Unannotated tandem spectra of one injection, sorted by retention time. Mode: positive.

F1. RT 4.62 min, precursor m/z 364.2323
m/z:265.1176; y:100 / m/z:129.0919; y:38 / m/z:251.0423; y:23 / m/z:163.0715; y:16 / m/z:101.0546; y:16
m/z:273.1647; y:14 / m/z:229.0865; y:13 / m/z:130.0941; y:13 / m/z:164.0743; y:12 / m/z:257.0643; y:12
m/z:275.0785; y:12 / m/z:231.1001; y:11 / m/z:109.0243; y:10 / m/z:141.0195; y:10 / m/z:183.0784; y:10
m/z:185.0127; y:10 / m/z:243.0717; y:10 / m/z:123.0146; y:10

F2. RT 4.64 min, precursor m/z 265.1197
m/z:265.1187; y:100 / m/z:229.0891; y:13 / m/z:257.0667; y:8 / m/z:185.0111; y:6 / m/z:203.0213; y:4
m/z:129.0202; y:3 / m/z:166.9997; y:3 / m/z:147.0320; y:3 / m/z:141.0192; y:3 / m/z:231.0884; y:2
m/z:111.0423; y:2 / m/z:221.0302; y:2 / m/z:123.0115; y:2 / m/z:159.0317; y:2 / m/z:201.1066; y:2
m/z:230.0936; y:1 / m/z:186.0160; y:1 / m/z:123.1118; y:1

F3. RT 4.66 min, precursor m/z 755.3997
m/z:265.1197; y:100 / m/z:510.2591; y:92 / m/z:510.7564; y:46 / m/z:511.2653; y:33 / m/z:147.0438; y:26
m/z:511.7622; y:22 / m/z:191.0733; y:21 / m/z:229.0892; y:19 / m/z:189.0946; y:13 / m/z:429.2597; y:10
m/z:366.1340; y:10 / m/z:145.0654; y:10 / m/z:273.1690; y:10 / m/z:266.1200; y:10 / m/z:464.2579; y:9
m/z:275.0813; y:9 / m/z:235.0940; y:8 / m/z:457.1818; y:8

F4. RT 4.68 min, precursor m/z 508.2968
m/z:401.2152; y:100 / m/z:473.2721; y:93 / m/z:273.1683; y:71 / m/z:101.0581; y:22 / m/z:474.2766; y:21
m/z:274.1693; y:21 / m/z:111.0412; y:21 / m/z:201.1104; y:21 / m/z:402.2191; y:20 / m/z:491.2856; y:12
m/z:129.0525; y:8 / m/z:291.1823; y:6 / m/z:109.1005; y:5 / m/z:492.2863; y:5 / m/z:127.0383; y:3
m/z:155.1063; y:3 / m/z:267.1089; y:3 / m/z:183.0991; y:3

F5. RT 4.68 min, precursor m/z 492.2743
m/z:273.1685; y:100 / m/z:401.2163; y:79 / m/z:473.2725; y:41 / m/z:201.1105; y:26 / m/z:402.2167; y:22
m/z:111.0440; y:20 / m/z:474.2784; y:17 / m/z:257.1359; y:12 / m/z:101.0574; y:11 / m/z:129.0518; y:10
m/z:274.1722; y:10 / m/z:475.2840; y:5 / m/z:403.2183; y:5 / m/z:490.2855; y:4 / m/z:314.0539; y:4
m/z:291.1781; y:3 / m/z:457.2927; y:3 / m/z:255.1012; y:3

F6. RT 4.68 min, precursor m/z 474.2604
m/z:401.2135; y:100 / m/z:201.1096; y:86 / m/z:423.2340; y:74 / m/z:273.1641; y:63 / m/z:101.0627; y:62
m/z:402.2272; y:62 / m/z:227.1248; y:45 / m/z:253.1410; y:45 / m/z:271.1449; y:45 / m/z:283.1500; y:45
m/z:261.1070; y:44 / m/z:441.2422; y:44 / m/z:430.1674; y:43 / m/z:111.0427; y:42 / m/z:253.3198; y:39
m/z:133.1019; y:38 / m/z:262.1093; y:38 / m/z:304.1257; y:37

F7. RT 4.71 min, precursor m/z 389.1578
m/z:389.1559; y:100 / m/z:149.0584; y:14 / m/z:105.0333; y:8 / m/z:373.1816; y:5 / m/z:152.0585; y:5
m/z:387.1713; y:5 / m/z:387.2218; y:5 / m/z:223.0847; y:4 / m/z:251.0427; y:4 / m/z:341.1662; y:4
m/z:163.9089; y:4 / m/z:216.1155; y:4 / m/z:250.0835; y:4 / m/z:134.0661; y:3 / m/z:300.1296; y:3
m/z:337.2446; y:3 / m/z:349.1592; y:3 / m/z:173.1348; y:3

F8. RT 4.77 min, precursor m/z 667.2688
m/z:345.1302; y:100 / m/z:346.1325; y:20 / m/z:649.3046; y:17 / m/z:111.0436; y:9 / m/z:347.1351; y:8
m/z:173.0818; y:7 / m/z:155.0673; y:7 / m/z:365.1336; y:6 / m/z:147.0791; y:6 / m/z:665.3495; y:5
m/z:181.1012; y:5 / m/z:366.1479; y:5 / m/z:217.1080; y:5 / m/z:353.2224; y:4 / m/z:476.2491; y:4
m/z:651.3110; y:4 / m/z:141.0670; y:4 / m/z:227.1339; y:4

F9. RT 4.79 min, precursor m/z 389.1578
m/z:389.1549; y:100 / m/z:387.1781; y:21 / m/z:273.0245; y:9 / m/z:105.0343; y:8 / m/z:177.0907; y:8
m/z:251.0459; y:6 / m/z:149.0192; y:5 / m/z:274.0363; y:4 / m/z:335.1885; y:3 / m/z:202.0709; y:3
m/z:110.0711; y:3 / m/z:178.0897; y:3 / m/z:292.1231; y:3 / m/z:141.0705; y:3 / m/z:152.0575; y:3
m/z:179.0975; y:3 / m/z:323.1378; y:3 / m/z:142.0806; y:3

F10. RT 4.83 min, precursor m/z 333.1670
m/z:149.0576; y:100 / m/z:333.1653; y:67 / m/z:105.0317; y:22 / m/z:331.1833; y:21 / m/z:150.0630; y:21
m/z:141.0870; y:11 / m/z:165.1245; y:10 / m/z:331.1169; y:9 / m/z:195.1088; y:9 / m/z:279.2281; y:9
m/z:236.0956; y:8 / m/z:299.2166; y:8 / m/z:223.0969; y:7 / m/z:287.1223; y:7 / m/z:235.0947; y:7
m/z:279.0840; y:7 / m/z:220.0320; y:6 / m/z:283.1508; y:6

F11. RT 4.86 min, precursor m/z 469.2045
m/z:469.2036; y:100 / m/z:261.1337; y:26 / m/z:177.0887; y:25 / m/z:409.1908; y:20 / m/z:175.0104; y:10
m/z:435.2853; y:9 / m/z:105.0675; y:9 / m/z:349.1640; y:8 / m/z:467.2890; y:8 / m/z:178.0952; y:7
m/z:436.2710; y:7 / m/z:333.1916; y:7 / m/z:342.0740; y:7 / m/z:183.0974; y:6 / m/z:449.2914; y:6
m/z:366.1797; y:6 / m/z:396.0878; y:6 / m/z:407.1962; y:6

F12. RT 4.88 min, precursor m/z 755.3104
m/z:755.3073; y:100 / m/z:365.1435; y:19 / m/z:488.2846; y:19 / m/z:313.1736; y:17 / m/z:178.9991; y:17
m/z:195.1176; y:16 / m/z:131.0833; y:15 / m/z:157.0985; y:13 / m/z:253.1546; y:13 / m/z:559.7977; y:13
m/z:643.1200; y:13 / m/z:753.2705; y:13 / m/z:145.0655; y:12 / m/z:193.0975; y:12 / m/z:752.3857; y:12
m/z:206.0927; y:11 / m/z:641.9659; y:11 / m/z:695.2753; y:11

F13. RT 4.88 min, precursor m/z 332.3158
m/z:149.0582; y:100 / m/z:332.3163; y:49 / m/z:105.0336; y:19 / m/z:279.2338; y:11 / m/z:297.2014; y:10
m/z:155.1053; y:9 / m/z:150.0612; y:8 / m/z:295.1963; y:7 / m/z:163.0751; y:6 / m/z:105.0568; y:6
m/z:111.0453; y:6 / m/z:155.0494; y:6 / m/z:252.9940; y:6 / m/z:98.9868; y:5 / m/z:167.1086; y:5
m/z:293.0482; y:5 / m/z:138.0665; y:5 / m/z:257.0611; y:5

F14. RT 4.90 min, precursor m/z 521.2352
m/z:521.2336; y:100 / m/z:519.3253; y:14 / m/z:415.2285; y:8 / m/z:442.2072; y:7 / m/z:401.2253; y:6
m/z:441.2038; y:6 / m/z:225.1110; y:5 / m/z:487.2874; y:5 / m/z:498.4934; y:5 / m/z:305.1611; y:5
m/z:502.2322; y:4 / m/z:201.1103; y:4 / m/z:427.1833; y:4 / m/z:119.0928; y:4 / m/z:178.9991; y:4
m/z:297.1712; y:4 / m/z:460.2134; y:4 / m/z:247.0880; y:4

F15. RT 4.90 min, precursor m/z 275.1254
m/z:275.1243; y:100 / m/z:217.0797; y:12 / m/z:239.2558; y:9 / m/z:273.1621; y:9 / m/z:215.1171; y:8
m/z:145.1062; y:8 / m/z:177.1274; y:8 / m/z:257.1907; y:7 / m/z:258.1524; y:7 / m/z:231.1395; y:7
m/z:91.0524; y:6 / m/z:107.0489; y:6 / m/z:129.0698; y:6 / m/z:144.0544; y:6 / m/z:218.0900; y:6
m/z:266.1709; y:6 / m/z:123.0853; y:6 / m/z:215.0591; y:6

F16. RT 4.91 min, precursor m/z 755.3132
m/z:755.3092; y:100 / m/z:365.1314; y:15 / m/z:129.0686; y:11 / m/z:119.0841; y:11 / m/z:141.0668; y:10
m/z:145.0955; y:9 / m/z:455.2094; y:9 / m/z:695.2699; y:9 / m/z:751.3563; y:9 / m/z:419.2270; y:8
m/z:103.0571; y:8 / m/z:253.1557; y:8 / m/z:167.1086; y:8 / m/z:505.4701; y:8 / m/z:659.5798; y:8
m/z:738.4528; y:8 / m/z:155.0816; y:7 / m/z:639.8518; y:7

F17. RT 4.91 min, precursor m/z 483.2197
m/z:483.2188; y:100 / m/z:445.2944; y:13 / m/z:189.0800; y:10 / m/z:305.1715; y:10 / m/z:263.1209; y:9
m/z:449.2863; y:9 / m/z:118.0709; y:8 / m/z:209.1550; y:8 / m/z:360.2687; y:8 / m/z:464.2236; y:8
m/z:99.0442; y:8 / m/z:129.0540; y:8 / m/z:181.1601; y:8 / m/z:123.0390; y:8 / m/z:125.0935; y:8
m/z:245.1406; y:8 / m/z:290.1421; y:8 / m/z:303.1272; y:8

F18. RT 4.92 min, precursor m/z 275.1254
m/z:275.1246; y:100 / m/z:256.2602; y:14 / m/z:105.0323; y:12 / m/z:257.2520; y:10 / m/z:235.0826; y:9
m/z:127.1077; y:9 / m/z:121.0622; y:8 / m/z:179.1036; y:8 / m/z:193.0980; y:8 / m/z:250.1055; y:8
m/z:119.0797; y:7 / m/z:153.0875; y:7 / m/z:175.1129; y:7 / m/z:230.2064; y:7 / m/z:272.2480; y:7
m/z:141.0894; y:7 / m/z:177.1631; y:7 / m/z:194.0717; y:7

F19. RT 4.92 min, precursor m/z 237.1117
m/z:115.0745; y:100 / m/z:177.0898; y:61 / m/z:105.0314; y:58 / m/z:163.0734; y:47 / m/z:116.0771; y:15
m/z:178.0910; y:10 / m/z:197.0139; y:9 / m/z:106.0376; y:8 / m/z:164.0756; y:7 / m/z:95.0819; y:5
m/z:176.8430; y:5 / m/z:97.0637; y:5 / m/z:169.1565; y:5 / m/z:209.1263; y:5 / m/z:217.1895; y:5
m/z:195.0228; y:4 / m/z:219.1365; y:4 / m/z:227.0919; y:4

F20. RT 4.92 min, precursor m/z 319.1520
m/z:319.1497; y:100 / m/z:259.0889; y:14 / m/z:171.0986; y:13 / m/z:189.1113; y:9 / m/z:177.0882; y:8
m/z:178.0911; y:7 / m/z:260.0946; y:7 / m/z:317.1696; y:7 / m/z:105.0669; y:7 / m/z:208.0552; y:6
m/z:221.1216; y:6 / m/z:172.1030; y:6 / m/z:97.0989; y:5 / m/z:123.1161; y:5 / m/z:132.0800; y:5
m/z:125.0933; y:5 / m/z:145.0487; y:5 / m/z:245.1001; y:5

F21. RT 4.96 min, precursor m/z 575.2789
m/z:575.2781; y:100 / m/z:337.1003; y:74 / m/z:555.3176; y:44 / m/z:365.1320; y:41 / m/z:385.2164; y:30
m/z:223.0777; y:27 / m/z:369.2287; y:27 / m/z:243.1190; y:24 / m/z:338.1056; y:22 / m/z:413.2150; y:22
m/z:227.1252; y:21 / m/z:261.1075; y:20 / m/z:295.1290; y:19 / m/z:366.1361; y:17 / m/z:233.0871; y:16
m/z:387.2231; y:16 / m/z:173.1034; y:14 / m/z:187.1120; y:14

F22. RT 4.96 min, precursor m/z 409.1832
m/z:409.1815; y:100 / m/z:217.0821; y:19 / m/z:251.0483; y:18 / m/z:127.1100; y:15 / m/z:407.2375; y:14
m/z:321.2380; y:10 / m/z:393.2636; y:10 / m/z:105.0296; y:9 / m/z:149.1003; y:9 / m/z:347.2227; y:9
m/z:149.0240; y:8 / m/z:201.1140; y:8 / m/z:107.0854; y:8 / m/z:121.1044; y:8 / m/z:245.0939; y:7
m/z:309.1053; y:7 / m/z:339.2081; y:7 / m/z:223.0742; y:7

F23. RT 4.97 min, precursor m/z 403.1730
m/z:403.1712; y:100 / m/z:201.1104; y:36 / m/z:401.2174; y:21 / m/z:111.0426; y:10 / m/z:129.0536; y:8
m/z:183.0993; y:8 / m/z:202.1147; y:7 / m/z:105.0316; y:7 / m/z:163.0744; y:7 / m/z:101.0577; y:5
m/z:329.1605; y:4 / m/z:311.1440; y:4 / m/z:255.1578; y:4 / m/z:184.1087; y:3 / m/z:383.2028; y:2
m/z:330.1574; y:2 / m/z:147.0626; y:2 / m/z:287.2032; y:2

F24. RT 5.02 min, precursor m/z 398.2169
m/z:177.0897; y:100 / m/z:363.1799; y:43 / m/z:105.0331; y:30 / m/z:178.0926; y:15 / m/z:259.1537; y:9
m/z:163.0724; y:9 / m/z:106.0346; y:8 / m/z:187.0945; y:8 / m/z:364.1839; y:7 / m/z:201.1125; y:6
m/z:195.1022; y:5 / m/z:111.0417; y:5 / m/z:211.1278; y:5 / m/z:129.0505; y:5 / m/z:371.2112; y:5
m/z:209.0487; y:4 / m/z:188.0983; y:4 / m/z:378.2000; y:3

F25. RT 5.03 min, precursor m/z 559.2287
m/z:559.2256; y:100 / m/z:365.1342; y:12 / m/z:261.1078; y:10 / m/z:557.3022; y:8 / m/z:363.1802; y:7
m/z:149.0952; y:6 / m/z:525.3282; y:5 / m/z:111.0425; y:5 / m/z:399.2315; y:5 / m/z:119.0841; y:4
m/z:210.1222; y:4 / m/z:122.0244; y:4 / m/z:214.1181; y:4 / m/z:191.1194; y:4 / m/z:245.1375; y:4
m/z:129.0540; y:4 / m/z:145.1301; y:4 / m/z:189.1237; y:4

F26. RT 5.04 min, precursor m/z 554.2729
m/z:105.0319; y:100 / m/z:537.2451; y:67 / m/z:111.0426; y:42 / m/z:201.1068; y:42 / m/z:177.1128; y:35
m/z:521.3446; y:34 / m/z:539.3191; y:34 / m/z:123.0427; y:29 / m/z:101.0573; y:28 / m/z:308.1936; y:26
m/z:193.1228; y:26 / m/z:515.2974; y:26 / m/z:177.0880; y:24 / m/z:359.1206; y:24 / m/z:517.2984; y:24
m/z:206.1240; y:23 / m/z:293.2081; y:22 / m/z:425.7367; y:22

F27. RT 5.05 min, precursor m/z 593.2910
m/z:575.2767; y:100 / m/z:576.2792; y:35 / m/z:223.0738; y:31 / m/z:557.2700; y:21 / m/z:224.0814; y:17
m/z:311.1243; y:16 / m/z:397.1758; y:16 / m/z:211.0725; y:14 / m/z:593.2901; y:13 / m/z:195.0729; y:13
m/z:577.2896; y:12 / m/z:225.0880; y:10 / m/z:401.2162; y:10 / m/z:591.3422; y:10 / m/z:331.1344; y:10
m/z:265.1211; y:9 / m/z:385.1369; y:9 / m/z:337.2253; y:9

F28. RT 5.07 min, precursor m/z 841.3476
m/z:841.3480; y:100 / m/z:279.1704; y:9 / m/z:105.0710; y:9 / m/z:129.0689; y:8 / m/z:117.0703; y:8
m/z:541.2404; y:8 / m/z:221.1225; y:7 / m/z:421.1999; y:6 / m/z:482.2147; y:6 / m/z:107.0859; y:6
m/z:839.4584; y:6 / m/z:181.0960; y:6 / m/z:648.0453; y:6 / m/z:762.3669; y:6 / m/z:255.1077; y:5
m/z:454.7416; y:5 / m/z:400.2151; y:5 / m/z:590.3466; y:5

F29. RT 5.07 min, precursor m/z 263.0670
m/z:261.1080; y:100 / m/z:223.0743; y:8 / m/z:263.0641; y:8 / m/z:203.1407; y:7 / m/z:221.0626; y:7
m/z:195.0868; y:7 / m/z:192.1241; y:6 / m/z:198.9630; y:6 / m/z:163.0091; y:6 / m/z:222.1014; y:6
m/z:128.1162; y:6 / m/z:139.1127; y:5 / m/z:245.1719; y:5 / m/z:247.0807; y:5

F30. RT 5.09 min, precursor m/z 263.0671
m/z:261.1076; y:100 / m/z:113.0614; y:7 / m/z:117.0082; y:6 / m/z:195.0922; y:6 / m/z:182.0308; y:6
m/z:159.1159; y:6 / m/z:221.1068; y:6 / m/z:162.1320; y:5 / m/z:213.0808; y:5 / m/z:121.0600; y:5
m/z:171.1211; y:5 / m/z:235.0277; y:5 / m/z:227.1608; y:5 / m/z:263.0693; y:4

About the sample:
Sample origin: Homo sapiens
Acquired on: maXis
Preparation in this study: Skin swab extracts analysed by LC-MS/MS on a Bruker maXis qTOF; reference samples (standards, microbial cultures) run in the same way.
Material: skin swab
Data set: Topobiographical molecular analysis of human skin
